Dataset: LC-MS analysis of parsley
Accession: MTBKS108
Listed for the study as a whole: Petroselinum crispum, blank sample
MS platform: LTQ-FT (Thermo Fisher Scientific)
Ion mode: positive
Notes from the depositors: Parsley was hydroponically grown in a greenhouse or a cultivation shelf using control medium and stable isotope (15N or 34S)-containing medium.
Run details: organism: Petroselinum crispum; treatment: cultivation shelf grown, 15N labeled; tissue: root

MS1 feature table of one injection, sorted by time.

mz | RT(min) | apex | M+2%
439.2055 | 62.18 | 7.8e4 | -
615.7921 | 62.18 | 7.7e4 | -
368.5816 | 62.18 | 7.4e4 | -
562.5124 | 62.18 | 7.1e4 | -
1421.1077 | 62.18 | 7.0e4 | -
674.4834 | 62.18 | 6.9e4 | -
450.7874 | 62.18 | 6.6e4 | -
519.9624 | 62.18 | 6.5e4 | -
517.5937 | 62.18 | 6.5e4 | -
480.8131 | 62.18 | 6.5e4 | -
449.9421 | 62.18 | 6.2e4 | -
750.9874 | 62.18 | 6.2e4 | -
745.5415 | 62.18 | 5.6e4 | -
564.2766 | 62.18 | 4.5e4 | -
527.0737 | 62.18 | 4.3e4 | -
566.2562 | 62.18 | 3.5e4 | -
558.5828 | 62.18 | 3.5e4 | -
311.0822 | 62.18 | 3.1e4 | -
561.0507 | 62.18 | 3.0e4 | -
568.9665 | 62.18 | 2.8e4 | -
277.0948 | 62.20 | 1.0e5 | -
552.9049 | 62.20 | 7.5e4 | -
425.2978 | 62.20 | 6.6e4 | -
480.1716 | 62.20 | 6.3e4 | -
588.2174 | 62.20 | 6.1e4 | -
691.1281 | 62.20 | 5.9e4 | -
539.6056 | 62.20 | 5.0e4 | -
450.2236 | 62.20 | 4.8e4 | -
520.9663 | 62.20 | 4.5e4 | -
573.4067 | 62.20 | 4.0e4 | -
565.6073 | 62.20 | 3.6e4 | -
614.2768 | 62.20 | 3.3e4 | -
394.9102 | 62.23 | 1.1e5 | -
565.1252 | 62.23 | 5.3e4 | -
573.4183 | 62.23 | 4.1e4 | -
803.2792 | 62.25 | 3.8e4 | -
585.2402 | 62.25 | 3.6e4 | -
691.1025 | 62.28 | 1.0e5 | -
786.3005 | 62.30 | 1.1e5 | -
552.8733 | 62.33 | 8.3e4 | -
425.2910 | 62.33 | 3.0e4 | -
460.7315 | 62.33 | 2.9e4 | -
787.2646 | 62.33 | 2.6e4 | -
583.3667 | 62.39 | 3.1e4 | -
183.0863 | 62.42 | 2.5e4 | -
673.2795 | 62.44 | 2.9e4 | -
597.2760 | 62.46 | 3.9e4 | -
729.2773 | 62.49 | 5.6e4 | -
643.2813 | 62.51 | 3.1e4 | -
552.8568 | 62.51 | 2.6e4 | -
745.2717 | 62.56 | 5.9e4 | -
583.2598 | 62.61 | 6.8e4 | 6
657.2962 | 62.66 | 7.3e4 | -
801.2738 | 62.89 | 1.2e5 | 8
743.2554 | 62.89 | 3.2e4 | 12
611.2545 | 62.95 | 2.8e4 | -
601.2702 | 62.98 | 5.7e4 | -
631.2805 | 63.01 | 6.2e4 | -
407.2192 | 63.04 | 6.7e4 | -
786.2973 | 63.12 | 1.0e5 | -
614.2602 | 63.12 | 2.6e4 | -
511.2140 | 63.15 | 2.9e4 | -
510.2286 | 63.18 | 4.0e4 | -
613.2702 | 63.29 | 8.8e4 | 7
389.2217 | 63.29 | 3.6e4 | -
614.2832 | 63.41 | 2.6e4 | -
811.4475 | 63.53 | 2.9e4 | 16
728.2795 | 63.53 | 2.9e4 | -
585.2753 | 63.57 | 2.6e4 | -
821.2998 | 63.60 | 3.1e4 | 12
568.2468 | 63.66 | 6.6e4 | -
569.2299 | 63.66 | 4.0e4 | -
631.2805 | 63.69 | 4.6e4 | -
393.2035 | 63.78 | 3.5e4 | 37
407.2321 | 63.97 | 3.9e4 | -
579.2331 | 64.30 | 7.0e4 | -
786.2973 | 64.36 | 6.3e4 | -
447.3000 | 64.43 | 3.3e4 | -
614.3234 | 64.46 | 3.2e4 | -
381.1792 | 64.46 | 2.9e4 | -
691.1121 | 64.46 | 2.9e4 | -
552.8923 | 64.46 | 2.7e4 | -
614.3110 | 64.49 | 3.4e4 | -
691.0982 | 64.49 | 2.8e4 | -
241.1583 | 64.51 | 4.3e4 | -
614.2891 | 64.51 | 3.7e4 | -
552.8824 | 64.54 | 2.8e4 | -
380.1888 | 64.57 | 6.3e4 | -
363.1754 | 64.57 | 3.3e4 | -
273.1307 | 64.57 | 3.1e4 | -
241.1587 | 64.60 | 4.4e4 | -
614.2955 | 64.60 | 3.5e4 | -
1087.3798 | 64.60 | 2.7e4 | -
552.8649 | 64.63 | 3.3e4 | -
691.0817 | 64.63 | 3.0e4 | -
552.8720 | 64.66 | 2.7e4 | -
526.7292 | 64.69 | 2.5e4 | -
439.3570 | 64.72 | 5.1e4 | -
795.4522 | 64.75 | 2.7e4 | 11
570.2624 | 65.09 | 3.2e4 | -
598.2574 | 65.18 | 2.8e4 | -
614.2898 | 65.18 | 2.5e4 | -
613.2750 | 65.28 | 3.4e4 | -
729.2761 | 65.39 | 6.7e4 | 8
569.2671 | 65.39 | 3.2e4 | -
871.3518 | 65.67 | 2.6e4 | -
579.2330 | 65.71 | 4.9e4 | 6
389.3308 | 65.71 | 3.3e4 | -
469.1887 | 65.71 | 3.1e4 | -
631.2805 | 65.95 | 4.0e4 | -
673.2912 | 65.99 | 4.9e4 | 7
537.2590 | 66.02 | 2.7e4 | -
754.3257 | 66.11 | 1.1e5 | -
667.2381 | 66.17 | 8.6e4 | 8
599.2543 | 66.34 | 5.6e4 | -
614.2812 | 66.34 | 2.8e4 | -
719.3486 | 66.53 | 2.5e4 | 12
319.2971 | 66.80 | 4.9e4 | -
567.3703 | 66.80 | 4.4e4 | 7
347.2345 | 66.83 | 4.2e4 | -
539.2333 | 66.89 | 9.7e4 | 4
599.2542 | 67.17 | 1.0e5 | 4
579.2334 | 67.30 | 2.6e4 | -
614.2937 | 67.38 | 2.8e4 | -
640.3063 | 67.46 | 2.9e4 | -
614.2776 | 67.48 | 3.0e4 | -
691.0587 | 67.48 | 2.6e4 | -
552.8525 | 67.48 | 2.5e4 | -
1019.3256 | 67.71 | 9.6e4 | 14
599.2542 | 67.74 | 4.8e4 | -
566.2313 | 67.74 | 4.6e4 | -
624.2861 | 67.74 | 2.6e4 | -
363.2425 | 67.77 | 4.2e4 | -
720.4864 | 67.82 | 3.4e4 | -
614.3070 | 67.82 | 2.5e4 | -
595.2278 | 67.94 | 8.1e4 | 6
611.2230 | 67.97 | 2.9e4 | -
927.4948 | 68.13 | 3.0e4 | 15
944.5217 | 68.13 | 2.9e4 | 28
649.2044 | 68.27 | 2.7e4 | -
627.2039 | 68.31 | 3.1e4 | 7
587.2430 | 68.45 | 3.7e4 | -
579.2881 | 68.49 | 3.9e4 | -
567.2281 | 68.66 | 4.7e4 | 4
405.2165 | 68.73 | 6.2e4 | -
614.3076 | 68.73 | 2.6e4 | -
707.2886 | 68.80 | 3.1e4 | -
552.2520 | 68.86 | 3.3e4 | -
611.2545 | 68.89 | 4.9e4 | -
614.3247 | 69.19 | 2.6e4 | -
624.2731 | 69.22 | 6.8e4 | -
554.2679 | 69.42 | 3.1e4 | -
714.3052 | 69.49 | 2.6e4 | -
439.2585 | 69.52 | 5.8e4 | -
551.2336 | 69.62 | 4.7e4 | -
614.3037 | 69.68 | 2.8e4 | -
719.3490 | 69.71 | 4.0e4 | 11
657.2969 | 69.74 | 4.9e4 | -
613.2756 | 69.74 | 4.3e4 | -
507.2675 | 69.81 | 2.5e4 | -
640.3068 | 69.84 | 3.9e4 | -
651.2865 | 69.84 | 3.4e4 | -
691.0697 | 69.84 | 2.9e4 | -
729.2772 | 69.86 | 9.1e4 | 9
614.2681 | 70.00 | 5.4e4 | -
691.0527 | 70.00 | 4.4e4 | -
789.7702 | 70.00 | 2.6e4 | -
551.2539 | 70.02 | 5.7e4 | -
552.8668 | 70.05 | 8.4e4 | -
405.1991 | 70.05 | 7.1e4 | -
691.0779 | 70.07 | 9.9e4 | -
553.1053 | 70.09 | 5.9e4 | -
519.9625 | 70.09 | 2.9e4 | -
1382.0735 | 70.12 | 7.5e4 | -
311.0818 | 70.12 | 5.0e4 | -
749.4234 | 70.12 | 2.9e4 | -
1105.7224 | 70.14 | 1.2e5 | -
1125.8724 | 70.14 | 1.1e5 | -
425.2918 | 70.14 | 1.0e5 | -
368.5864 | 70.14 | 9.6e4 | -
921.4454 | 70.14 | 9.3e4 | -
460.7322 | 70.14 | 8.2e4 | -
966.1211 | 70.14 | 8.2e4 | -
319.1835 | 70.14 | 7.8e4 | -
841.1262 | 70.14 | 7.2e4 | -
275.1448 | 70.14 | 5.6e4 | -
1118.8693 | 70.14 | 5.4e4 | -
450.2237 | 70.14 | 5.0e4 | -
539.5855 | 70.14 | 4.6e4 | -
449.3802 | 70.14 | 3.8e4 | -
448.5400 | 70.14 | 3.6e4 | -
514.7556 | 70.14 | 3.3e4 | -
549.2858 | 70.14 | 2.7e4 | -
327.4396 | 70.14 | 2.6e4 | -
539.6078 | 70.14 | 2.5e4 | -
563.8347 | 70.16 | 1.1e5 | -
847.0673 | 70.16 | 1.1e5 | -
846.0711 | 70.16 | 1.0e5 | -
518.0907 | 70.16 | 9.4e4 | -
1343.8805 | 70.16 | 8.3e4 | -
